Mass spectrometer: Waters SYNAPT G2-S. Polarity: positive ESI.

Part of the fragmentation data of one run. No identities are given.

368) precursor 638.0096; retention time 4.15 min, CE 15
> 232.0932 [100]
> 214.0801 [97]
> 183.1492 [90]
> 613.8654 [67]
> 159.1110 [66]
> 259.1367 [64]
> 117.0641 [64]
> 613.3632 [59]
> 226.1160 [57]
> 155.0793 [54]

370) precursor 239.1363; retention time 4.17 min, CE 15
> 134.0948 [100]
> 158.8737 [11]
> 119.0730 [10]
> 135.0987 [9]
> 132.0793 [4]
> 133.8658 [3]
> 117.0682 [3]
> 162.0903 [3]
> 229.9101 [3]
> 235.7364 [3]

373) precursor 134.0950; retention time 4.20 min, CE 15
> 120.1538 [100]

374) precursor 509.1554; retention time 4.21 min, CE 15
> 429.0455 [100]
> 246.9456 [96]
> 201.0807 [87]
> 244.1625 [78]
> 203.0473 [73]
> 280.0394 [69]
> 272.7271 [65]
> 137.9101 [62]
> 245.0383 [60]
> 333.1290 [60]

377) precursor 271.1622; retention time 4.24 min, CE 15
> 130.0485 [100]
> 125.0952 [16]
> 144.1024 [7]
> 147.0765 [7]
> 131.0510 [7]
> 142.1177 [5]
> 105.0669 [5]
> 216.1065 [4]
> 216.1290 [4]
> 193.0520 [3]

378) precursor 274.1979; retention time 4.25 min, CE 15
> 274.1968 [100]
> 193.0518 [87]
> 210.9184 [86]
> 131.1042 [84]
> 149.9066 [80]
> 169.0850 [73]
> 176.9818 [73]
> 216.8590 [66]
> 151.9199 [61]
> 167.9161 [59]

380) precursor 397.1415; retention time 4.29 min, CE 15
> 136.1137 [100]
> 373.1218 [75]
> 397.1436 [75]
> 235.1463 [68]
> 147.1103 [66]
> 307.8054 [66]
> 131.0500 [64]
> 174.8174 [64]
> 314.0493 [64]
> 277.0645 [60]

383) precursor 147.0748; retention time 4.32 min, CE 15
> 119.0814 [100]
> 133.0524 [77]
> 128.0627 [69]
> 113.9765 [54]
> 103.9569 [38]

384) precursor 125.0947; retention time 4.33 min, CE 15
> 104.8412 [100]

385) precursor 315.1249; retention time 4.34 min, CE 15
> 315.1275 [100]
> 261.0851 [28]
> 222.0880 [27]
> 271.0160 [27]
> 167.0454 [26]
> 196.0364 [24]
> 233.0896 [24]
> 148.9885 [22]
> 161.0603 [21]
> 203.0660 [21]

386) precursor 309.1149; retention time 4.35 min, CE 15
> 107.0840 [100]
> 105.0687 [58]
> 247.1301 [44]
> 236.1393 [39]
> 145.0997 [36]
> 131.0840 [35]
> 119.0839 [35]
> 135.1157 [33]
> 163.1095 [32]
> 159.1143 [31]

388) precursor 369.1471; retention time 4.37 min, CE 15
> 369.1471 [100]
> 193.1178 [55]
> 199.0186 [11]
> 194.1212 [4]
> 217.0302 [3]
> 162.9986 [2]
> 194.1171 [1]
> 181.0058 [1]
> 181.0131 [1]
> 351.1349 [1]

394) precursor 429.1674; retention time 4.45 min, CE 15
> 253.1370 [100]
> 254.1413 [15]
> 429.1642 [8]
> 429.1719 [4]
> 351.9780 [4]
> 163.0738 [4]
> 219.0985 [4]
> 303.7585 [3]
> 219.9923 [3]
> 162.8713 [3]

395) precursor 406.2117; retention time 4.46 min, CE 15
> 406.2123 [100]
> 233.1502 [22]
> 233.1093 [14]
> 118.0731 [12]
> 107.0842 [10]
> 302.0791 [10]
> 126.0356 [10]
> 327.1412 [9]
> 339.1642 [8]
> 375.0662 [8]

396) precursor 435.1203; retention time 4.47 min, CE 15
> 259.0917 [100]
> 259.0865 [50]
> 242.0289 [47]
> 151.0490 [24]
> 375.1822 [23]
> 197.9524 [23]
> 143.0833 [20]
> 243.1154 [19]
> 313.0046 [19]
> 333.8165 [18]

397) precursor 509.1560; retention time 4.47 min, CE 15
> 333.1280 [100]
> 333.1227 [49]
> 334.1319 [47]
> 334.1385 [40]
> 274.1526 [39]
> 273.1003 [37]
> 316.1216 [35]
> 185.0114 [27]
> 248.1762 [27]
> 446.2296 [26]

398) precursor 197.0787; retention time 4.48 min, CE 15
> 157.0074 [100]
> 136.9304 [95]
> 124.0061 [83]
> 171.0769 [76]
> 140.0688 [56]
> 128.1431 [51]
> 114.9351 [46]
> 197.0777 [46]
> 114.9560 [37]
> 143.0843 [37]

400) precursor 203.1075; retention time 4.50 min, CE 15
> 137.0585 [100]
> 144.0858 [95]
> 163.7990 [95]
> 129.8966 [82]
> 153.1387 [67]
> 119.0681 [62]
> 119.0840 [59]
> 109.1148 [56]
> 113.9557 [56]
> 133.0099 [56]

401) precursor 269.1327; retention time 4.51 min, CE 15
> 165.0719 [100]
> 168.9202 [88]
> 128.0601 [86]
> 128.8934 [65]
> 141.0732 [62]
> 217.8452 [50]
> 164.9203 [49]
> 107.0640 [41]
> 250.1947 [41]
> 181.0972 [37]

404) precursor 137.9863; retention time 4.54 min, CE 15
> 129.0783 [100]

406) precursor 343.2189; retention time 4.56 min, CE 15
> 343.2168 [100]
> 193.1058 [30]
> 144.1021 [25]
> 230.1363 [21]
> 129.0673 [20]
> 181.8413 [17]
> 290.1735 [16]
> 142.0318 [15]
> 246.9949 [15]
> 129.1163 [15]

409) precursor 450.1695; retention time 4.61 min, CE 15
> 229.0478 [100]
> 227.0549 [81]
> 168.9959 [74]
> 181.0308 [72]
> 276.1142 [72]
> 230.0585 [71]
> 143.0494 [69]
> 201.0932 [68]
> 148.9887 [65]
> 274.1408 [60]

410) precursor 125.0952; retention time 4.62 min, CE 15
> 102.0428 [100]

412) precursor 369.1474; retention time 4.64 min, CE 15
> 369.1466 [100]
> 193.1176 [51]
> 199.0192 [14]
> 194.1217 [8]
> 162.9997 [4]
> 217.0286 [2]
> 358.8380 [1]
> 351.1396 [1]
> 286.9310 [1]
> 322.9646 [1]

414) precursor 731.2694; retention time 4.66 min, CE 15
> 385.1145 [100]
> 731.2744 [79]
> 555.2441 [58]
> 152.9870 [28]
> 385.1028 [27]
> 556.2450 [22]
> 407.6738 [20]
> 559.1381 [20]
> 191.0723 [19]
> 325.0948 [19]

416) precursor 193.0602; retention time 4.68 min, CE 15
> 113.9629 [100]
> 154.0573 [84]
> 107.0473 [81]
> 136.9337 [81]
> 139.0369 [65]
> 128.8699 [53]
> 128.0605 [51]
> 117.0574 [49]
> 151.0562 [49]
> 135.0395 [44]

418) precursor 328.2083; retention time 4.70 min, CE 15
> 209.8706 [100]
> 328.2046 [40]
> 144.0980 [39]
> 115.0525 [34]
> 215.1060 [33]
> 313.7315 [29]
> 233.1158 [28]
> 252.7262 [27]
> 277.1884 [23]
> 233.1108 [23]

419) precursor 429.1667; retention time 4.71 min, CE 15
> 253.1394 [100]
> 304.0786 [85]
> 305.0823 [79]
> 248.8257 [34]
> 253.1595 [33]
> 256.1886 [28]
> 207.0181 [27]
> 246.0723 [27]
> 254.1357 [25]
> 255.0897 [23]

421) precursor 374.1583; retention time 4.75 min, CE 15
> 187.8281 [100]
> 197.0914 [64]
> 180.1370 [46]
> 311.0923 [45]
> 318.8808 [40]
> 141.0694 [37]
> 109.1014 [36]
> 103.0482 [35]
> 151.1462 [35]
> 195.9939 [35]

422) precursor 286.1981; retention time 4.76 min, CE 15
> 207.0695 [100]
> 209.8710 [87]
> 177.1243 [85]
> 253.1254 [68]
> 125.0918 [62]
> 272.0524 [47]
> 165.9472 [45]
> 255.0875 [45]
> 203.2309 [43]
> 105.0713 [42]

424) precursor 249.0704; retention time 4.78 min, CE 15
> 149.9043 [100]
> 132.9026 [95]
> 173.0580 [41]
> 167.9131 [27]
> 161.0558 [21]
> 120.1570 [19]
> 151.9168 [19]
> 195.0780 [19]
> 139.9755 [18]
> 245.8905 [18]

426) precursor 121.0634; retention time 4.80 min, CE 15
> 115.3490 [100]

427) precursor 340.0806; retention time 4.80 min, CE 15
> 161.0569 [100]
> 189.0508 [71]
> 115.0523 [53]
> 172.0453 [51]
> 179.9883 [42]
> 147.0413 [41]
> 174.8816 [38]
> 190.0030 [32]
> 243.1104 [30]
> 175.9946 [26]

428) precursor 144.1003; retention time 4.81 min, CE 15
> 144.1019 [100]
> 128.0610 [41]
> 101.8161 [31]

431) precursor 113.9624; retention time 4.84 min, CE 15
> 100.5316 [100]

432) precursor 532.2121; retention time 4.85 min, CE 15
> 359.1068 [100]
> 218.1584 [12]
> 360.1141 [11]
> 298.0825 [7]
> 217.1539 [7]
> 329.0605 [6]
> 160.9895 [6]
> 344.0809 [6]
> 356.1185 [5]
> 315.0787 [5]

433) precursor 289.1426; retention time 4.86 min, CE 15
> 175.1084 [100]
> 157.0668 [91]
> 172.0757 [91]
> 114.9544 [78]
> 149.0926 [76]
> 131.0482 [75]
> 207.1135 [73]
> 160.0963 [65]
> 113.9051 [64]
> 168.0774 [60]

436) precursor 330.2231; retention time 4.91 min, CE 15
> 330.2241 [100]
> 144.0999 [32]
> 141.1270 [23]
> 247.9146 [18]
> 123.1161 [15]
> 253.1426 [13]
> 169.1201 [10]
> 142.1303 [8]
> 249.8297 [6]
> 151.1122 [6]

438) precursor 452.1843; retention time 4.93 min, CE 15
> 276.1554 [100]
> 277.1597 [24]
> 123.0427 [11]
> 138.0889 [9]
> 278.1625 [4]
> 149.0591 [3]
> 112.0759 [3]
> 154.1200 [2]
> 138.0944 [2]
> 139.0927 [2]

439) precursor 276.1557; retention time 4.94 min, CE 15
> 201.0438 [100]
> 132.9026 [69]
> 127.0536 [62]
> 276.1555 [61]
> 123.0434 [51]
> 149.9037 [41]
> 105.0678 [40]
> 138.0885 [37]
> 133.9118 [35]
> 133.9073 [34]

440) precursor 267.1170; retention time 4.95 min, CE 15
> 267.1179 [100]
> 180.0771 [11]
> 230.1225 [6]
> 192.9122 [6]
> 211.1106 [6]
> 150.9127 [6]
> 157.1007 [5]
> 188.9381 [5]
> 239.9088 [5]
> 256.0497 [5]

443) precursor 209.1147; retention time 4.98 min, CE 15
> 109.0630 [100]
> 117.0709 [93]
> 151.1066 [56]
> 166.9572 [54]
> 107.0751 [51]
> 122.9465 [49]
> 194.9059 [49]
> 167.9168 [47]
> 150.9134 [42]
> 178.1116 [42]

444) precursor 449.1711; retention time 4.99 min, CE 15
> 449.1694 [100]
> 276.1560 [24]
> 275.1588 [17]
> 422.8515 [13]
> 309.3178 [12]
> 277.1399 [12]
> 202.0780 [12]
> 225.8229 [11]
> 173.0599 [9]
> 149.9945 [8]

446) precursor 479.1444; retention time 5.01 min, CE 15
> 303.1209 [100]
> 303.0831 [65]
> 303.1446 [65]
> 303.1136 [49]
> 230.0358 [42]
> 232.0133 [41]
> 341.1725 [39]
> 339.9397 [32]
> 188.9810 [31]
> 331.3845 [30]

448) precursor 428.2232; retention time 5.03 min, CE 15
> 428.2227 [100]
> 418.1146 [15]
> 253.1377 [15]
> 330.0927 [14]
> 347.1801 [10]
> 322.9682 [10]
> 402.2556 [8]
> 355.3040 [8]
> 298.0986 [7]
> 305.8183 [7]

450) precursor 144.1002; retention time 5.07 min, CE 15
> 129.0420 [100]
> 117.0536 [54]

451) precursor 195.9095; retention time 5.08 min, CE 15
> 156.8883 [100]
> 164.9836 [76]
> 155.1171 [51]
> 108.0544 [41]
> 116.9769 [38]
> 118.9208 [38]
> 158.9605 [38]

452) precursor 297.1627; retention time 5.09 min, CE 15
> 161.9984 [100]
> 107.8989 [90]
> 216.0979 [84]
> 156.8889 [76]
> 269.1930 [70]
> 171.8595 [68]
> 176.0711 [64]
> 150.9370 [58]
> 170.9944 [58]
> 177.0574 [58]

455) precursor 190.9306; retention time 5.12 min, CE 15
> 145.0323 [100]
> 135.0466 [90]
> 170.9144 [80]
> 105.0712 [73]
> 149.1059 [73]
> 147.0784 [70]
> 102.9410 [69]
> 132.9027 [66]
> 145.0964 [57]
> 129.0658 [50]

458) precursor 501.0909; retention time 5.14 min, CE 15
> 457.1232 [100]
> 151.0736 [73]
> 308.1658 [68]
> 300.9511 [66]
> 311.9634 [62]
> 173.9680 [54]
> 203.0372 [52]
> 354.0462 [48]
> 139.0175 [46]
> 273.0483 [46]

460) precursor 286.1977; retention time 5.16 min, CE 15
> 209.8681 [100]
> 209.8731 [86]
> 182.0712 [52]
> 151.0341 [47]
> 218.0401 [41]
> 201.8508 [39]
> 122.1474 [36]
> 286.2006 [33]
> 150.9450 [30]
> 230.1062 [30]

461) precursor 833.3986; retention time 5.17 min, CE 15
> 190.7987 [100]
> 759.0165 [89]
> 827.6173 [83]
> 183.2138 [74]
> 601.3292 [74]
> 406.0257 [71]
> 612.8036 [68]
> 235.2299 [61]
> 725.6890 [59]
> 687.3085 [58]

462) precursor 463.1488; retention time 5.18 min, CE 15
> 288.1279 [100]
> 358.8192 [95]
> 463.1488 [71]
> 377.8079 [71]
> 163.0021 [66]
> 439.6956 [66]
> 287.1182 [63]
> 147.9951 [61]
> 280.1039 [61]
> 249.1050 [58]

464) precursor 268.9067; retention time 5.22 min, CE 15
> 186.0651 [100]
> 121.0632 [97]
> 148.9219 [90]
> 175.0778 [73]
> 125.9783 [70]
> 188.0051 [62]
> 161.0550 [60]
> 132.8925 [57]
> 141.0645 [55]
> 177.0894 [53]

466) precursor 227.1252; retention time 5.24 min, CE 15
> 119.0936 [100]
> 165.0662 [100]
> 125.0291 [91]
> 104.0879 [82]
> 182.1111 [78]
> 203.2559 [73]
> 149.9019 [69]
> 104.9798 [62]
> 141.8953 [62]
> 172.1423 [62]

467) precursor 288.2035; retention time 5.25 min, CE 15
> 228.1262 [100]
> 144.1013 [50]
> 288.2005 [40]
> 255.1728 [36]
> 132.0098 [34]
> 144.0977 [31]
> 194.0314 [30]
> 163.1162 [27]
> 129.0768 [25]
> 110.9769 [22]

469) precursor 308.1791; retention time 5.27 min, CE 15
> 209.8701 [100]
> 227.8801 [20]
> 206.0154 [15]
> 293.1638 [11]
> 121.0652 [10]
> 104.0196 [9]
> 165.9104 [9]
> 160.0521 [9]
> 210.8798 [9]
> 166.9417 [8]

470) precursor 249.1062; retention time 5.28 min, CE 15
> 149.9051 [100]
> 167.9173 [55]
> 132.9019 [39]
> 192.9299 [17]
> 172.9240 [14]
> 150.9026 [12]
> 180.0890 [11]
> 151.0871 [10]
> 115.0055 [10]
> 168.9229 [9]

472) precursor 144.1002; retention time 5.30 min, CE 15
> 144.1015 [100]
> 144.0973 [50]
> 128.0624 [49]
> 134.9692 [38]
> 129.0844 [34]
> 105.0695 [32]
> 127.0535 [32]
> 138.0951 [30]
> 120.0280 [22]

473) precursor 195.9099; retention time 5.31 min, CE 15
> 101.0283 [100]
> 141.9561 [100]
> 161.0022 [79]
> 185.0248 [75]
> 114.9352 [71]
> 129.0660 [68]
> 165.0692 [64]
> 138.9536 [61]
> 145.0587 [57]

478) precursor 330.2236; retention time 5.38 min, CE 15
> 330.2253 [100]
> 144.1012 [26]
> 253.1401 [21]
> 123.1154 [16]
> 184.1729 [13]
> 141.1268 [11]
> 230.8214 [11]
> 182.8791 [10]
> 210.8720 [7]
> 254.1412 [7]

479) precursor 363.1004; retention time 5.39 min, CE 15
> 237.0894 [100]
> 223.1184 [96]
> 207.8664 [91]
> 152.0609 [77]
> 246.0431 [72]
> 159.1161 [71]
> 188.1525 [70]
> 213.1613 [64]
> 243.0643 [60]
> 119.0817 [58]

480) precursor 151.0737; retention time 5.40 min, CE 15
> 151.0729 [100]
> 123.0810 [80]
> 105.0602 [45]
> 123.0762 [36]
> 113.9603 [35]
> 105.0673 [25]

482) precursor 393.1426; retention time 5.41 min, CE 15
> 179.0137 [100]
> 170.0583 [76]
> 196.9919 [54]
> 262.0493 [54]
> 188.0111 [47]
> 274.9995 [47]
> 219.0116 [41]
> 372.8874 [39]
> 183.0296 [38]
> 353.1220 [34]

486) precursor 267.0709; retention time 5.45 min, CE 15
> 115.0525 [100]
> 170.0584 [74]
> 142.0656 [58]
> 171.0618 [27]
> 170.0638 [23]
> 116.0562 [22]
> 133.1037 [17]
> 121.1056 [16]
> 184.9883 [14]
> 135.1053 [13]

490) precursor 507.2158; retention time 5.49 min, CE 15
> 147.0439 [100]
> 313.1773 [59]
> 147.0401 [26]
> 295.1637 [21]
> 237.0066 [17]
> 455.9409 [17]
> 487.1892 [15]
> 110.9013 [14]
> 148.0451 [14]
> 285.0870 [13]

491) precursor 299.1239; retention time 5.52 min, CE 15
> 187.0088 [100]
> 209.0312 [53]
> 199.1114 [47]
> 215.8400 [46]
> 245.0968 [41]
> 107.0487 [40]
> 180.1037 [39]
> 184.9895 [38]
> 248.0748 [35]
> 224.1545 [34]

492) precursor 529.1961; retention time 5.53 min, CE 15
> 189.0435 [100]
> 353.1597 [87]
> 251.1318 [85]
> 337.0629 [78]
> 237.9983 [74]
> 299.0556 [72]
> 209.0122 [70]
> 315.9026 [67]
> 355.7395 [63]
> 289.2145 [59]

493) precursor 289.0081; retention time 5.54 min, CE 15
> 207.0530 [100]
> 146.1003 [77]
> 135.0809 [73]
> 161.9963 [66]
> 207.1224 [66]
> 161.0530 [64]
> 204.0577 [59]
> 211.8490 [59]
> 229.8707 [55]
> 203.8812 [52]

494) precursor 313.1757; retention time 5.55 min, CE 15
> 141.0261 [100]
> 299.0529 [98]
> 146.0923 [65]
> 169.0620 [65]
> 167.0507 [63]
> 103.0045 [61]
> 258.0467 [61]
> 191.8696 [59]
> 267.0846 [59]
> 110.9750 [55]

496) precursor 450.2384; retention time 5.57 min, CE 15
> 450.2404 [100]
> 348.1524 [11]
> 261.0983 [10]
> 437.3819 [7]
> 379.1155 [7]
> 217.0533 [7]
> 275.0593 [7]
> 324.3364 [7]
> 355.1055 [7]
> 437.9837 [7]

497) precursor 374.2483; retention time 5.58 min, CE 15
> 374.2478 [100]
> 107.0838 [32]
> 144.1001 [21]
> 160.0456 [20]
> 158.0952 [17]
> 109.0996 [16]
> 144.0837 [16]
> 337.6502 [15]
> 216.8430 [14]
> 288.1339 [14]

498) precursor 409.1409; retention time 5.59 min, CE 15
> 235.1269 [100]
> 233.1156 [91]
> 235.1322 [79]
> 233.1102 [74]
> 393.1534 [51]
> 153.1266 [40]
> 201.9712 [37]
> 319.7162 [33]
> 339.4015 [32]
> 249.8324 [28]

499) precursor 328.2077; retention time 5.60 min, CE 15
> 125.0953 [100]
> 203.0758 [27]
> 126.0987 [24]
> 105.0718 [18]
> 201.8594 [14]
> 216.0295 [13]
> 209.8683 [13]
> 209.8737 [13]
> 134.1023 [12]
> 245.1544 [12]

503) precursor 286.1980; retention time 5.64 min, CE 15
> 212.8739 [100]
> 224.9143 [100]
> 108.0817 [93]
> 268.2744 [87]
> 224.8922 [85]
> 139.0336 [80]
> 147.1138 [72]
> 162.1224 [72]
> 137.0578 [70]
> 129.0562 [67]

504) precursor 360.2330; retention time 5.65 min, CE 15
> 177.1629 [100]
> 105.0671 [96]
> 147.1172 [81]
> 251.8147 [79]
> 237.1042 [77]
> 297.1390 [74]
> 132.0527 [70]
> 256.1430 [68]
> 196.1252 [66]
> 108.0203 [62]

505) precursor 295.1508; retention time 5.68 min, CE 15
> 159.1152 [100]
> 157.0972 [85]
> 232.0333 [68]
> 169.1007 [57]
> 186.1310 [49]
> 132.9055 [48]
> 223.9241 [46]
> 248.1506 [45]
> 144.9583 [42]
> 173.1332 [42]

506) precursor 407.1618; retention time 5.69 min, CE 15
> 233.1131 [100]
> 235.1290 [80]
> 173.1304 [75]
> 147.0401 [74]
> 198.8340 [69]
> 268.2056 [68]
> 119.0465 [65]
> 187.0752 [62]
> 137.0579 [56]
> 233.0238 [53]

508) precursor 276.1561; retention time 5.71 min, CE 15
> 123.0431 [100]
> 138.0886 [62]
> 276.1566 [54]
> 195.9125 [17]
> 125.1027 [11]
> 128.1071 [11]
> 152.1052 [10]
> 154.1228 [9]
> 103.0531 [9]
> 120.0785 [9]

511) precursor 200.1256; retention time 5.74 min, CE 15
> 125.0948 [100]
> 181.0857 [86]
> 115.0514 [64]
> 142.0743 [55]
> 145.0956 [42]
> 141.0250 [41]
> 200.1222 [39]
> 160.8788 [37]
> 119.0830 [32]
> 200.1276 [31]

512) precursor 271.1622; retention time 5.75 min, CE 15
> 215.0450 [100]
> 253.1889 [92]
> 130.0510 [91]
> 141.0688 [88]
> 144.0526 [88]
> 162.0957 [82]
> 132.0648 [80]
> 168.0947 [80]
> 159.0750 [72]
> 189.0469 [64]

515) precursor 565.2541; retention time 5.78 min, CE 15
> 389.2240 [100]
> 565.2537 [29]
> 390.2276 [26]
> 391.2301 [4]
> 389.2469 [2]
> 371.2130 [1]

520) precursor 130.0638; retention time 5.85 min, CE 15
> 130.0633 [100]
> 128.0472 [14]
> 103.0518 [13]
> 100.0285 [5]
> 104.0600 [5]
> 111.9173 [4]
> 128.0598 [4]
> 105.0619 [4]
> 127.8921 [3]
> 103.0562 [3]

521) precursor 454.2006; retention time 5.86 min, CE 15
> 278.1725 [100]
> 279.1779 [67]
> 279.1537 [44]
> 279.1947 [33]
> 241.0551 [27]
> 160.0401 [19]
> 223.1381 [18]
> 141.0163 [18]
> 277.0968 [17]
> 294.8856 [15]

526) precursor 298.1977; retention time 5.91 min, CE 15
> 175.1082 [100]
> 201.1249 [55]
> 130.8818 [40]
> 129.0670 [39]
> 155.0846 [36]
> 173.0959 [35]
> 119.0842 [34]
> 131.0838 [31]
> 183.1152 [28]
> 170.1027 [28]

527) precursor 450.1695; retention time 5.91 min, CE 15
> 274.1407 [100]
> 189.0527 [54]
> 275.1439 [13]
> 115.0536 [11]
> 133.0631 [9]
> 161.0579 [9]
> 171.0427 [9]
> 143.0473 [7]
> 450.1710 [7]
> 152.1056 [7]

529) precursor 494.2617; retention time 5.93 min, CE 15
> 494.2608 [100]
> 320.7143 [28]
> 319.1873 [21]
> 321.1640 [19]
> 398.3234 [16]
> 165.0827 [15]
> 321.1958 [14]
> 247.0871 [14]
> 171.0833 [14]
> 213.1659 [13]

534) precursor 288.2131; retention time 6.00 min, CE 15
> 143.0015 [100]
> 144.0976 [89]
> 241.1951 [82]
> 245.0960 [74]
> 184.1308 [67]
> 145.1008 [66]
> 147.9982 [66]
> 121.1000 [59]
> 165.0883 [56]
> 246.1915 [51]

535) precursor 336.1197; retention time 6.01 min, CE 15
> 254.0650 [100]
> 336.1203 [78]
> 191.0334 [73]
> 309.9981 [69]
> 173.0612 [65]
> 206.9337 [65]
> 182.1037 [63]
> 118.0631 [61]
> 107.0842 [55]
> 155.0515 [55]

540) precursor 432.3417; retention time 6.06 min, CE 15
> 257.1107 [100]
> 173.0560 [98]
> 145.0643 [89]
> 432.3407 [81]
> 258.1440 [68]
> 173.0611 [49]
> 348.1346 [35]
> 131.0490 [26]
> 351.0772 [26]
> 131.0841 [24]

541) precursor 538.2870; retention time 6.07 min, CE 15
> 538.2852 [100]
> 366.1651 [62]
> 304.2858 [59]
> 208.0754 [47]
> 267.1223 [43]
> 157.0072 [42]
> 381.1481 [41]
> 365.2596 [39]
> 259.1643 [39]
> 235.0057 [38]

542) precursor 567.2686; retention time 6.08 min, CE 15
> 390.2287 [100]
> 161.0733 [89]
> 279.1422 [54]
> 159.0291 [53]
> 391.2059 [50]
> 302.1696 [49]
> 113.0212 [45]
> 393.1955 [39]
> 345.1361 [37]
> 147.0418 [32]

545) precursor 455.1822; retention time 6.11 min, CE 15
> 279.1571 [100]
> 279.1497 [96]
> 266.8816 [44]
> 279.1882 [40]
> 280.1546 [18]
> 455.1786 [14]
> 280.1971 [14]
> 281.1726 [12]
> 355.8757 [9]
> 283.0692 [9]

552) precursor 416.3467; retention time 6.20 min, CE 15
> 416.3454 [100]
> 121.0991 [7]
> 235.1698 [7]
> 205.1579 [6]
> 133.0975 [6]
> 297.1285 [6]
> 147.0113 [6]
> 171.1156 [6]
> 162.1331 [6]
> 349.8817 [5]

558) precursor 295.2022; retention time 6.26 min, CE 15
> 179.0829 [100]
> 165.0689 [82]
> 129.0636 [73]
> 159.1157 [72]
> 161.0935 [68]
> 133.0642 [67]
> 145.1034 [59]
> 151.1081 [56]
> 131.9684 [55]
> 169.1002 [54]

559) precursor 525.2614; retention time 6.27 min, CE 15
> 348.2133 [100]
> 332.2191 [82]
> 102.0903 [52]
> 333.2401 [51]
> 349.2146 [46]
> 349.1933 [35]
> 315.2250 [21]
> 351.2076 [17]
> 279.2078 [15]
> 297.2184 [14]

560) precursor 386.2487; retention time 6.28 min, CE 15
> 171.1146 [100]
> 106.0734 [85]
> 213.0910 [73]
> 151.8057 [73]
> 249.3053 [73]
> 159.1164 [64]
> 157.0987 [62]
> 330.2164 [60]
> 351.1740 [59]
> 328.0553 [57]

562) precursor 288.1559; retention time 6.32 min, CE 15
> 203.0679 [100]
> 115.0529 [70]
> 137.0585 [49]
> 143.0480 [29]
> 201.0520 [25]
> 160.0495 [25]
> 171.0431 [23]
> 175.0735 [15]
> 132.0555 [15]
> 288.1553 [13]

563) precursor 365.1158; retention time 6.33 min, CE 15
> 203.0678 [100]
> 288.1548 [40]
> 137.0581 [29]
> 160.0501 [25]
> 115.0532 [15]
> 327.0531 [15]
> 217.1360 [12]
> 199.0222 [10]
> 144.0525 [10]
> 131.0475 [9]

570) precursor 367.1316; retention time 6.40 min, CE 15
> 203.0673 [100]
> 137.0600 [14]
> 149.1311 [14]
> 160.0529 [13]
> 175.0756 [11]
> 288.1528 [10]
> 107.0455 [10]
> 157.0623 [9]
> 115.0522 [9]
> 227.0268 [9]

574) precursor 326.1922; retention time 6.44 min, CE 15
> 165.0895 [100]
> 183.0995 [59]
> 166.0925 [12]
> 109.0269 [7]
> 184.1024 [6]
> 267.1197 [5]
> 144.1010 [5]
> 326.1906 [4]
> 108.0190 [1]
> 123.0428 [1]

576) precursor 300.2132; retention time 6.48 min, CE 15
> 144.1000 [100]
> 115.0521 [91]
> 157.1213 [81]
> 241.1424 [78]
> 300.2131 [73]
> 201.0553 [63]
> 123.1139 [59]
> 139.1110 [58]
> 118.0779 [42]
> 141.0671 [38]

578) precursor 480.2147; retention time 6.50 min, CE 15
> 304.1872 [100]
> 123.0433 [25]
> 182.1520 [20]
> 305.1902 [19]
> 201.0881 [15]
> 173.0944 [11]
> 112.0741 [10]
> 159.0800 [7]
> 219.0992 [7]
> 175.0728 [6]

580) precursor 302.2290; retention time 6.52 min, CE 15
> 302.2288 [100]
> 144.1002 [39]
> 243.1562 [38]
> 115.0539 [9]
> 123.1157 [8]
> 159.1370 [7]
> 244.1596 [6]
> 129.0766 [5]
> 141.1266 [3]
> 201.0502 [3]

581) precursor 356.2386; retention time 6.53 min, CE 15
> 356.2393 [100]
> 135.1150 [55]
> 189.0523 [52]
> 275.1434 [47]
> 274.1407 [38]
> 190.0561 [37]
> 144.1007 [19]
> 109.1002 [19]
> 107.0841 [18]
> 115.0534 [14]

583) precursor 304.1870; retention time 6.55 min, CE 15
> 123.0422 [100]
> 115.0541 [37]
> 201.0505 [16]
> 105.0674 [13]
> 153.0605 [12]
> 201.0897 [12]
> 124.0450 [11]
> 123.1159 [11]
> 171.0402 [11]
> 145.1036 [10]

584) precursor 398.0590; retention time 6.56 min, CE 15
> 119.0822 [100]
> 318.1020 [95]
> 279.1243 [91]
> 221.1526 [90]
> 262.1201 [86]
> 122.1041 [77]
> 157.0938 [62]
> 256.1414 [62]
> 169.1016 [62]
> 233.1524 [60]

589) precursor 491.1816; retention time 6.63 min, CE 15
> 317.1323 [100]
> 316.1893 [33]
> 137.0585 [32]
> 316.1824 [29]
> 318.2035 [21]
> 141.0167 [19]
> 315.1578 [17]
> 315.1494 [17]
> 281.2272 [17]
> 317.1674 [17]

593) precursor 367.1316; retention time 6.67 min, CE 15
> 115.0149 [100]
> 173.1043 [36]
> 275.1376 [32]
> 169.0629 [31]
> 292.1358 [26]
> 161.0947 [24]
> 175.0907 [24]
> 184.8923 [24]
> 335.2368 [23]
> 209.1230 [23]

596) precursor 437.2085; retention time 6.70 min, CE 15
> 263.1595 [100]
> 261.1802 [88]
> 261.1450 [70]
> 262.1843 [30]
> 241.1168 [26]
> 105.0673 [22]
> 265.2109 [21]
> 140.0679 [20]
> 262.1434 [20]
> 261.1731 [19]

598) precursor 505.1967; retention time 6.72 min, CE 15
> 329.1685 [100]
> 505.1955 [62]
> 330.1751 [16]
> 145.8174 [6]
> 331.1842 [5]
> 302.0656 [5]
> 423.6893 [5]
> 328.1796 [4]
> 199.0168 [4]
> 330.1993 [4]

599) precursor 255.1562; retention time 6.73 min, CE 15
> 129.0631 [100]
> 176.1049 [89]
> 133.0985 [87]
> 143.0833 [82]
> 209.0688 [82]
> 212.1499 [76]
> 147.1148 [75]
> 170.1071 [75]
> 196.1252 [75]
> 185.1304 [67]

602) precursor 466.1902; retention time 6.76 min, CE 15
> 293.1684 [100]
> 291.1241 [80]
> 291.1905 [71]
> 384.2252 [50]
> 292.1578 [50]
> 292.1283 [48]
> 255.1701 [48]
> 107.0851 [45]
> 466.1909 [42]
> 289.1341 [41]

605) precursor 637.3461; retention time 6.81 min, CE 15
> 461.3182 [100]
> 637.3464 [42]
> 462.3218 [33]
> 463.3246 [5]
> 541.2761 [3]
> 443.3158 [2]
> 538.2243 [2]
> 461.2791 [2]
> 393.3714 [2]
> 159.1145 [2]

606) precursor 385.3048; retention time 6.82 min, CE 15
> 211.1299 [100]
> 177.1645 [98]
> 152.1053 [91]
> 112.1214 [89]
> 239.1782 [88]
> 255.2095 [85]
> 199.1447 [82]
> 144.9560 [78]
> 128.0596 [77]
> 359.0700 [74]

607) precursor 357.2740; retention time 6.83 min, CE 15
> 137.1312 [100]
> 144.1004 [68]
> 155.1414 [59]
> 299.1817 [23]
> 161.1322 [11]
> 138.1339 [11]
> 156.1449 [9]
> 145.1029 [8]
> 145.0472 [7]
> 129.0771 [6]

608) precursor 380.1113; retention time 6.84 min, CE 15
> 299.0025 [100]
> 321.1653 [92]
> 300.0069 [62]
> 302.1751 [60]
> 206.9995 [51]
> 215.0680 [49]
> 131.0871 [49]
> 105.0696 [48]
> 115.0524 [46]
> 229.9339 [44]

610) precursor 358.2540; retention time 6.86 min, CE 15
> 358.2541 [100]
> 137.1307 [30]
> 144.1015 [25]
> 162.8459 [14]
> 103.1096 [14]
> 328.1411 [11]
> 138.9130 [9]
> 183.1133 [8]
> 129.0765 [8]
> 315.0506 [8]
